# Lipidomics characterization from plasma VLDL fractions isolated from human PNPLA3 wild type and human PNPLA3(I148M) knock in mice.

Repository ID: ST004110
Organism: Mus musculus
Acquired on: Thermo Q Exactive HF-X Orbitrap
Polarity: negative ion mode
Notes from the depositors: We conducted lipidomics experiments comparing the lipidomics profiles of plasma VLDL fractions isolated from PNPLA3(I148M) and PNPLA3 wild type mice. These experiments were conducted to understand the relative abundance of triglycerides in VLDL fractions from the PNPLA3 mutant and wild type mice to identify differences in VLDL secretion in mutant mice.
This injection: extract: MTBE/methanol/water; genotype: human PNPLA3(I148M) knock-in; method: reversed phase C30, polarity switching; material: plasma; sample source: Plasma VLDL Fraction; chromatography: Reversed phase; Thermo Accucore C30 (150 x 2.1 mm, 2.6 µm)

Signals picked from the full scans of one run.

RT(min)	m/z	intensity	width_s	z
24.23	456.8982	9.8e4	7	-
24.23	314.1092	9.0e4	13	-
24.23	200.9191	6.2e4	10	-
24.24	384.9489	1.0e5	88	-
24.24	719.5877	8.8e4	12	-
24.24	258.1214	7.3e4	8	-
24.26	454.4356	1.3e5	42	-
24.26	278.1111	1.3e5	85	-
24.26	458.8949	1.2e5	86	-
24.26	542.8553	1.2e5	9	-
24.28	542.4863	1.7e5	41	-
24.28	613.5665	1.3e5	78	-
24.28	594.9639	1.2e5	69	-
24.28	253.0891	9.6e4	26	-
24.28	510.8827	9.5e4	40	-
24.28	510.4982	9.5e4	7	-
24.28	553.5034	8.9e4	14	-
24.29	635.6361	9.4e4	24	-
24.29	548.8830	7.0e4	6	-
24.30	467.9485	1.2e5	20	-
24.30	506.8727	8.3e4	19	-
24.30	229.9377	7.2e4	10	-
24.32	315.1035	1.0e5	8	-
24.32	247.7947	9.6e4	18	-
24.33	514.9219	1.3e5	34	-
24.33	239.1294	1.1e5	20	-
24.33	301.5259	9.8e4	20	-
24.33	494.9712	9.3e4	9	-
24.33	202.9178	8.4e4	8	-
24.35	229.9159	1.1e5	8	-
24.35	626.5807	1.1e5	42	-
24.35	200.9191	9.0e4	27	-
24.35	524.5139	7.3e4	7	-
24.36	428.1016	1.1e5	67	-
24.36	249.1499	1.1e5	40	-
24.36	556.8714	1.0e5	14	-
24.36	710.6501	1.0e5	11	-
24.38	793.6298	1.2e5	30	-
24.38	496.4827	1.1e5	19	-
24.38	257.1256	9.3e4	7	-
24.38	315.0824	9.2e4	17	-
24.38	456.8980	7.7e4	8	-
24.38	315.1426	6.7e4	6	-
24.39	403.0932	2.1e5	48	-
24.39	677.6833	9.4e4	6	-
24.39	727.6490	8.6e4	14	-
24.39	229.1442	6.7e4	9	-
24.41	492.8564	1.3e5	17	-
24.41	300.9761	1.3e5	25	-
24.41	736.5866	1.2e5	30	1
24.41	249.2188	9.6e4	13	-
24.42	303.9140	1.5e5	21	-
24.42	371.9016	1.4e5	38	-
24.42	341.1584	1.2e5	9	-
24.42	248.8267	1.0e5	11	-
24.42	250.9809	9.6e4	25	-
24.42	225.8971	9.5e4	21	-
24.42	623.5992	9.2e4	10	-
24.42	621.6191	8.8e4	8	-
24.42	607.6046	7.8e4	14	-
24.42	570.8901	7.5e4	8	-
24.44	468.4509	1.1e5	14	-
24.44	255.1097	9.6e4	15	-
24.44	304.1268	8.8e4	5	-
24.44	213.0990	7.5e4	4	-
24.45	458.3926	8.6e4	10	-
24.46	224.9521	2.0e5	32	-
24.46	525.4714	1.2e5	15	-
24.46	504.8769	9.9e4	5	-
24.46	838.9489	8.6e4	10	-
24.48	756.9461	9.6e4	6	-
24.48	375.1643	8.4e4	7	-
24.48	231.0484	7.7e4	12	-
24.49	457.1675	9.3e4	10	-
24.49	403.1590	6.2e4	9	-
24.51	508.8945	1.1e5	14	-
24.51	737.7031	1.0e5	45	-
24.52	567.5371	1.2e5	46	-
24.52	490.8588	9.5e4	16	-
24.52	793.7644	9.0e4	6	-
24.52	427.1069	5.2e4	4	-
24.54	286.1164	1.0e5	24	-
24.55	510.4980	9.9e4	7	-
24.55	342.0534	7.1e4	8	-
24.57	358.0871	1.1e5	35	-
24.57	394.9763	8.1e4	14	-
24.57	204.9700	7.2e4	10	-
24.58	514.4547	1.7e5	63	-
24.58	241.0948	1.4e5	23	-
24.58	264.9345	1.1e5	11	-
24.58	710.6493	8.8e4	6	-
24.60	313.0466	1.3e5	22	-
24.60	327.0927	9.5e4	8	-
24.61	482.4668	1.3e5	69	-
24.61	584.8411	1.2e5	11	-
24.61	248.8297	1.1e5	24	-
24.61	231.0483	7.0e4	7	-
24.62	892.8784	1.1e5	20	-
24.62	213.0991	9.2e4	9	-
24.64	466.9449	1.1e5	24	-
24.64	485.1627	6.2e4	9	-
24.65	429.3575	9.0e4	8	-
24.65	383.3535	7.8e4	18	-
24.67	713.6213	1.7e5	27	-
24.67	598.5489	1.5e5	40	-
24.67	444.9737	1.0e5	5	-
24.67	947.9383	8.1e4	9	-
24.67	456.8991	7.5e4	6	-
24.68	570.8900	1.0e5	10	-
24.68	253.0892	9.8e4	13	-
24.68	262.0752	8.8e4	10	-
24.68	607.6053	8.3e4	9	-
24.68	246.1211	7.2e4	6	-
24.70	367.9071	1.2e5	19	-
24.70	494.9705	1.1e5	10	-
24.70	267.0106	1.1e5	12	-
24.71	311.1693	1.8e5	60	-
24.71	736.5865	1.1e5	8	-
24.71	203.0205	7.0e4	9	-
24.73	224.9482	1.8e5	37	-
24.73	269.1400	1.5e5	32	-
24.73	593.5890	1.4e5	56	-
24.73	765.7340	8.3e4	13	-
24.73	651.6310	8.2e4	6	-
24.73	572.8223	6.9e4	7	-
24.74	814.6020	2.0e5	69	-
24.74	229.1309	5.6e4	6	-
24.77	371.1688	1.0e5	10	-
24.77	710.6500	9.8e4	4	-
24.79	286.1163	1.1e5	16	-
24.79	402.9852	1.1e5	15	-
24.79	378.9188	9.8e4	7	-
24.79	333.9385	8.5e4	8	-
24.80	273.1207	1.2e5	14	-
24.80	544.9675	1.1e5	51	-
24.81	262.1238	1.0e5	12	-
24.81	304.1269	9.9e4	5	-
24.81	208.0726	9.7e4	21	-
24.81	578.8703	9.0e4	8	-
24.83	248.8292	1.1e5	35	-
24.83	466.9451	9.4e4	5	-
24.83	250.1599	9.0e4	17	-
24.84	384.0837	1.4e5	18	-
24.84	626.5804	1.3e5	45	-
24.84	329.1583	1.3e5	10	-
24.84	427.1565	1.2e5	19	-
24.84	249.1185	1.1e5	31	-
24.84	572.8868	9.8e4	10	-
24.84	249.2188	8.9e4	14	-
24.86	247.0941	1.2e5	46	-
24.86	892.8783	1.2e5	26	-
24.86	239.1294	8.6e4	19	-
24.87	586.8381	1.7e5	41	-
24.87	521.9149	1.1e5	59	-
24.87	595.5683	8.0e4	10	-
24.89	702.5887	1.8e5	24	-
24.89	681.6407	1.5e5	143	-
24.89	371.9017	1.2e5	18	-
24.89	506.8726	1.1e5	27	-
24.89	579.5732	1.0e5	23	-
24.89	212.9108	6.8e4	16	-
24.90	426.9854	1.3e5	69	-
24.90	556.8715	1.1e5	50	-
24.90	429.3573	1.1e5	15	-
24.90	249.1499	1.0e5	37	-
24.90	301.5264	9.9e4	10	-
24.90	522.9108	8.7e4	13	-
24.90	606.8484	6.1e4	9	-
24.92	385.1347	8.6e4	13	-
24.93	585.5353	1.5e5	71	-
24.93	468.4511	1.4e5	36	-
24.93	482.4666	1.4e5	11	-
24.93	243.0603	1.1e5	10	-
24.93	574.8197	8.9e4	8	-
24.93	501.4413	8.8e4	7	-
24.95	736.5860	1.4e5	22	-
24.95	838.9491	1.3e5	23	-
24.95	836.8151	1.3e5	12	-
24.95	456.8981	1.3e5	11	-
24.95	497.4401	1.1e5	32	-
24.95	525.4710	1.1e5	10	-
24.95	300.9762	8.8e4	11	-
24.95	213.0555	8.5e4	6	-
24.95	724.8753	7.2e4	10	-
24.96	492.8562	1.6e5	7	-
24.96	250.9809	1.2e5	19	-
24.96	484.4466	9.9e4	18	-
24.96	444.9739	9.7e4	10	-
24.96	669.6304	9.2e4	5	-
24.97	570.5171	1.7e5	12	-
24.97	793.6300	1.1e5	45	-
24.97	426.9512	1.1e5	16	-
24.97	947.9380	9.8e4	12	-
24.97	229.9159	9.8e4	7	-
24.97	508.8944	9.0e4	11	-
24.97	262.9896	8.2e4	12	-
24.99	641.5983	1.2e5	31	-
24.99	244.1068	1.1e5	37	-
24.99	375.1643	1.1e5	12	-
24.99	276.1037	1.0e5	11	-
24.99	200.9191	1.0e5	14	-
24.99	620.8644	8.0e4	7	-
25.00	218.0781	1.9e5	17	-
25.00	514.9217	1.3e5	24	-
25.00	719.5873	1.3e5	35	-
25.00	400.1091	1.3e5	15	-
25.00	607.6046	1.1e5	14	-
25.00	852.9655	1.0e5	24	-
25.00	394.9763	9.9e4	24	-
25.02	245.9891	9.7e4	10	-
25.02	744.5985	9.6e4	6	-
25.05	442.8945	1.2e5	24	-
25.05	313.0468	1.1e5	30	-
25.05	457.1671	8.4e4	17	-
25.05	361.1486	7.7e4	12	-
25.08	250.1602	1.1e5	20	-
25.08	201.1130	1.1e5	12	-
25.08	456.8979	1.1e5	14	-
25.08	358.0870	1.1e5	20	-
25.09	864.8462	1.9e5	17	-
25.09	919.9061	1.9e5	16	-
25.09	250.9645	1.3e5	21	-
25.09	525.4521	9.6e4	5	-
25.09	357.2274	7.5e4	12	-
25.11	315.0820	1.3e5	22	-
25.11	362.8763	1.2e5	11	-
25.11	221.1544	1.1e5	60	-
25.11	510.4975	9.5e4	15	-
25.11	399.9603	8.5e4	22	-
25.11	469.4270	7.7e4	7	-
25.12	472.9364	1.4e5	28	-
25.13	544.9676	1.1e5	4	-
25.13	247.7949	8.8e4	14	-
25.13	588.8356	7.9e4	13	-
25.15	414.1250	1.5e5	22	-
25.15	250.9809	9.7e4	7	-
25.15	538.5287	9.2e4	10	-
25.16	315.1427	1.5e5	13	-
25.16	292.0905	1.5e5	27	-
25.16	426.9513	1.3e5	11	-
25.16	462.3234	7.0e4	8	-
25.18	273.1207	1.1e5	35	-
25.18	213.0991	1.0e5	30	-
25.18	947.9370	1.0e5	10	-
25.18	578.8690	9.5e4	6	-
25.18	710.6495	8.7e4	9	-
25.19	276.1038	1.1e5	14	-
25.19	763.6053	1.1e5	8	-
25.19	212.9879	1.0e5	13	-
25.19	472.4078	9.2e4	6	-
25.19	246.9777	8.9e4	8	-
25.19	204.9702	8.7e4	10	-
25.19	215.1282	7.1e4	8	-
25.21	529.4727	1.8e5	25	-
25.21	440.4195	1.4e5	13	-
25.21	344.0909	1.3e5	39	-
25.21	243.0604	1.1e5	18	-
25.21	496.4832	1.0e5	13	-
25.21	229.1086	8.6e4	10	-
25.22	522.9111	8.7e4	11	-
25.22	586.9035	7.0e4	8	-
25.22	504.8780	6.2e4	10	-
25.24	613.5663	9.9e4	7	-
25.24	249.1169	9.2e4	12	-
25.24	301.5255	8.1e4	29	-
25.24	245.9892	8.1e4	8	-
25.24	506.8720	6.5e4	8	-
25.25	428.1016	1.4e5	25	-
25.25	595.5687	1.2e5	16	-
25.25	542.8556	9.2e4	14	-
25.25	514.9215	8.5e4	7	-
25.25	508.8943	8.2e4	11	-
25.25	620.8648	7.5e4	10	-
25.25	227.0928	6.5e4	9	-
25.27	836.8159	1.6e5	4	-
25.27	570.8907	1.0e5	11	-
25.27	510.8818	9.3e4	13	-
25.27	247.0942	8.1e4	12	-
25.28	212.9107	1.9e5	4	-
25.28	231.0486	6.9e4	10	-
25.29	224.9480	1.7e5	17	-
25.29	248.7304	1.4e5	10	-
25.29	314.1090	1.2e5	66	-
25.29	572.8881	1.2e5	4	-
25.29	249.2139	8.6e4	6	-
25.29	246.1212	7.9e4	18	-
25.31	278.1110	2.1e5	7	-
25.31	253.0890	1.7e5	6	-
25.31	241.0947	1.3e5	42	-
25.31	257.1256	1.1e5	52	-
25.31	285.9676	9.9e4	8	-
25.31	355.1371	7.5e4	16	-
25.32	385.1468	1.5e5	6	-
25.32	200.9192	1.5e5	13	-
25.32	381.1510	1.4e5	10	-
25.32	266.9105	1.2e5	9	-
25.32	401.1418	9.4e4	12	-
25.32	245.1257	9.3e4	7	-
25.32	216.1124	9.0e4	7	-
25.32	229.1308	8.3e4	7	-
25.34	356.1195	2.0e5	7	-
25.34	333.1535	1.9e5	10	-
25.34	311.0978	1.8e5	6	-
25.34	311.1480	1.3e5	6	-
25.34	300.1316	1.2e5	8	-
25.34	334.8980	1.1e5	6	-
25.34	275.1368	9.3e4	9	-
25.34	521.9147	8.7e4	17	-
25.34	313.1138	8.5e4	3	-
25.34	279.1213	8.1e4	4	-
25.34	325.1272	5.8e4	5	-
25.35	397.1460	1.9e5	8	-
25.35	295.0162	1.6e5	7	-
25.35	304.1268	1.5e5	7	-
25.35	441.1723	1.5e5	7	-
25.35	373.1847	1.4e5	6	-
25.35	413.1413	1.4e5	8	-
25.35	363.0042	1.4e5	4	-
25.35	287.1478	1.4e5	7	-
25.35	468.8976	1.3e5	5	-
25.35	218.0781	1.3e5	12	-
25.35	536.8850	1.2e5	4	-
25.35	276.1314	1.2e5	4	-
25.35	259.1051	1.1e5	9	-
25.35	219.1097	1.1e5	6	-
25.35	507.8765	1.0e5	8	-
25.35	467.9479	9.9e4	8	-
25.35	402.8855	9.2e4	4	-
25.35	255.1100	9.2e4	5	-
25.35	208.0726	8.6e4	22	-
25.35	385.9396	8.6e4	4	-
25.35	384.9495	8.4e4	8	-
25.35	361.1491	7.7e4	7	-
25.35	370.1352	7.7e4	5	-
25.35	227.9003	7.6e4	5	-
25.35	303.1321	7.5e4	11	-
25.35	469.1671	7.4e4	7	-
25.37	258.1212	2.1e5	8	-
25.37	232.9319	2.1e5	10	-
25.37	439.1566	2.1e5	6	-
25.37	371.1689	2.0e5	8	-
25.37	332.9225	1.9e5	6	-
25.37	457.2173	1.9e5	6	-
25.37	315.1426	1.8e5	7	-
25.37	327.1429	1.8e5	6	-
25.37	229.9160	1.8e5	11	-
25.37	369.1535	1.7e5	5	-
25.37	430.9287	1.6e5	7	-
25.37	347.1691	1.6e5	6	-
25.37	386.1799	1.6e5	7	-
25.37	400.9099	1.5e5	7	-
25.37	355.1742	1.5e5	5	-
25.37	498.9168	1.4e5	6	-
25.37	318.1422	1.3e5	5	-
25.37	385.1849	1.2e5	4	-
25.37	301.1635	1.2e5	6	-
25.37	325.1636	1.2e5	8	-
25.37	383.1692	1.1e5	5	-
25.37	604.8733	9.9e4	6	-
25.37	373.1480	9.8e4	8	-
25.37	339.1794	9.3e4	6	-
25.37	372.1646	8.8e4	4	-
25.37	582.8813	8.7e4	8	-
25.37	399.1623	8.4e4	5	-
25.37	368.1692	8.2e4	4	-
25.37	484.1782	7.5e4	8	-
25.37	227.1152	6.6e4	9	-
25.37	485.1626	6.3e4	10	-
25.37	284.1369	6.3e4	7	-
25.38	317.9659	1.7e5	16	-
25.38	390.8710	1.5e5	8	-
25.38	435.8946	1.3e5	7	-
25.38	514.8941	1.2e5	7	-
25.38	441.2222	1.2e5	6	-
25.38	202.9180	1.1e5	12	-
25.38	443.2022	1.0e5	8	-
25.38	411.2119	1.0e5	5	-
25.38	416.1905	1.0e5	5	-
25.38	328.9044	1.0e5	6	-
25.38	473.2124	1.0e5	4	-
25.38	229.9374	9.9e4	20	-
25.38	321.1324	9.3e4	9	-
25.38	439.2064	8.9e4	6	-
25.38	235.9192	8.8e4	17	-
25.38	323.1478	8.4e4	6	-
25.38	487.2286	8.3e4	5	-
25.38	315.1792	7.9e4	6	-
25.38	398.1795	7.8e4	6	-
25.38	268.9076	7.5e4	8	-
25.38	343.9953	7.2e4	9	-
25.38	425.1915	7.2e4	4	-
25.38	301.5292	6.2e4	9	-
25.38	541.1999	5.8e4	4	-
25.40	429.1726	1.9e5	9	-
25.40	260.9165	1.5e5	6	-
25.40	247.9832	1.5e5	5	-
25.40	387.1641	1.4e5	10	-
25.40	379.1507	1.4e5	10	-
25.40	370.1850	1.3e5	5	-
25.40	276.9737	1.2e5	4	-
